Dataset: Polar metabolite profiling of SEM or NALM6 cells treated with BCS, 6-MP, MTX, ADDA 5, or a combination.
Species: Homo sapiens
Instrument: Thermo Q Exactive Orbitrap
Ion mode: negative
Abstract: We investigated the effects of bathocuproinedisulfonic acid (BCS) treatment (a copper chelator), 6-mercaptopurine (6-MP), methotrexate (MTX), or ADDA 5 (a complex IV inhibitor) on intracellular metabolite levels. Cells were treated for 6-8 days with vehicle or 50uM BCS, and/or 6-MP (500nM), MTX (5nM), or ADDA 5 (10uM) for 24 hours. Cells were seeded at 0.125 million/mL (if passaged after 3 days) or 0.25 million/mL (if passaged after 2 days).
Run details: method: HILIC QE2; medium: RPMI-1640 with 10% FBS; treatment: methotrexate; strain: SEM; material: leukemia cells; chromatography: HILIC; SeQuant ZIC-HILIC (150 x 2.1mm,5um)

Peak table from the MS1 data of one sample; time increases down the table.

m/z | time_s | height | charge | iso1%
228.997 | 450 | 1.4e6 | - | -
461.075 | 450 | 1.3e6 | 1 | 21
397.041 | 450 | 9.5e5 | 1 | 22
265.056 | 450 | 9.1e5 | - | -
242.029 | 450 | 8.6e5 | 1 | 16
243.051 | 450 | 7.5e5 | 1 | 11
245.039 | 450 | 6.7e5 | - | -
293.051 | 450 | 6.1e5 | - | -
126.906 | 450 | 4.8e5 | - | -
303.036 | 450 | 4.8e5 | - | -
406.044 | 450 | 4.3e5 | - | -
233.031 | 450 | 2.8e5 | - | -
319.987 | 450 | 2.1e5 | - | -
304.036 | 451 | 1.0e6 | - | -
255.233 | 451 | 6.9e5 | - | -
283.264 | 451 | 4.8e5 | - | -
259.046 | 451 | 3.8e5 | - | -
375.074 | 452 | 3.6e5 | - | -
106.042 | 453 | 6.2e5 | - | -
87.009 | 453 | 5.0e5 | - | -
228.997 | 454 | 7.1e5 | - | -
350.975 | 454 | 6.2e5 | - | -
130.016 | 454 | 4.5e5 | - | -
242.029 | 454 | 4.4e5 | - | -
75.009 | 456 | 2.4e6 | - | -
206.031 | 456 | 2.0e6 | - | -
173.010 | 456 | 1.7e6 | - | -
111.010 | 456 | 1.6e6 | - | -
85.030 | 456 | 1.3e6 | - | -
163.026 | 456 | 1.2e6 | - | -
162.042 | 456 | 1.1e6 | - | -
118.016 | 456 | 8.8e5 | - | -
71.014 | 456 | 5.0e5 | - | -
135.031 | 456 | 4.9e5 | - | -
177.042 | 456 | 3.0e5 | - | -
193.009 | 456 | 1.8e5 | - | -
178.993 | 456 | 1.8e5 | - | -
233.031 | 457 | 4.7e5 | - | -
453.089 | 457 | 2.5e5 | 1 | 19
319.987 | 457 | 2.0e5 | - | -
375.075 | 457 | 2.7e6 | 1 | 16
190.095 | 457 | 2.6e6 | - | -
335.017 | 457 | 2.3e6 | 1 | 14
304.036 | 457 | 2.0e6 | - | -
249.062 | 457 | 1.8e6 | 1 | 10
180.068 | 457 | 1.8e6 | 1 | 12
461.075 | 457 | 1.7e6 | 1 | 17
293.052 | 457 | 1.3e6 | 1 | 10
320.043 | 457 | 1.3e6 | 1 | 21
275.041 | 457 | 1.0e6 | 1 | 6
351.012 | 457 | 8.4e5 | 1 | 14
275.013 | 457 | 8.1e5 | - | -
255.233 | 457 | 8.0e5 | 1 | 26
265.056 | 457 | 7.8e5 | 1 | 12
209.031 | 457 | 7.7e5 | - | -
275.997 | 457 | 7.4e5 | - | -
119.036 | 457 | 7.4e5 | - | -
397.041 | 457 | 7.0e5 | - | -
333.019 | 457 | 6.8e5 | 1 | 15
289.029 | 457 | 6.7e5 | - | -
390.037 | 457 | 6.6e5 | - | -
374.078 | 457 | 6.3e5 | - | -
278.013 | 457 | 6.2e5 | - | -
476.086 | 457 | 6.0e5 | 1 | 29
362.993 | 457 | 5.6e5 | - | -
303.036 | 457 | 5.5e5 | - | -
276.988 | 457 | 5.3e5 | - | -
531.116 | 457 | 5.1e5 | 1 | 24
322.003 | 457 | 5.0e5 | 1 | 15
231.052 | 457 | 4.8e5 | - | -
245.039 | 457 | 4.4e5 | - | -
431.095 | 457 | 4.1e5 | - | -
335.062 | 457 | 4.0e5 | 1 | 8
121.031 | 457 | 4.0e5 | - | -
247.046 | 457 | 4.0e5 | - | -
253.003 | 457 | 3.9e5 | - | -
382.966 | 457 | 3.9e5 | - | -
460.078 | 457 | 3.8e5 | - | -
298.003 | 457 | 3.8e5 | 1 | 8
319.047 | 457 | 3.6e5 | - | -
215.020 | 457 | 3.6e5 | - | -
189.022 | 457 | 3.6e5 | - | -
487.095 | 457 | 3.6e5 | - | -
110.026 | 457 | 3.4e5 | - | -
401.058 | 457 | 3.4e5 | - | -
321.001 | 457 | 3.2e5 | - | -
277.057 | 457 | 3.0e5 | - | -
407.064 | 457 | 2.6e5 | - | -
398.058 | 457 | 2.5e5 | 1 | 28
302.052 | 457 | 2.2e5 | - | -
214.037 | 457 | 2.1e5 | - | -
139.053 | 457 | 2.0e5 | - | -
137.026 | 457 | 2.0e5 | - | -
263.041 | 457 | 2.0e5 | - | -
273.062 | 457 | 1.9e5 | - | -
367.006 | 457 | 1.9e5 | 1 | 12
248.078 | 457 | 1.8e5 | - | -
215.068 | 457 | 1.7e5 | - | -
199.026 | 457 | 1.7e5 | - | -
274.000 | 460 | 1.1e6 | - | -
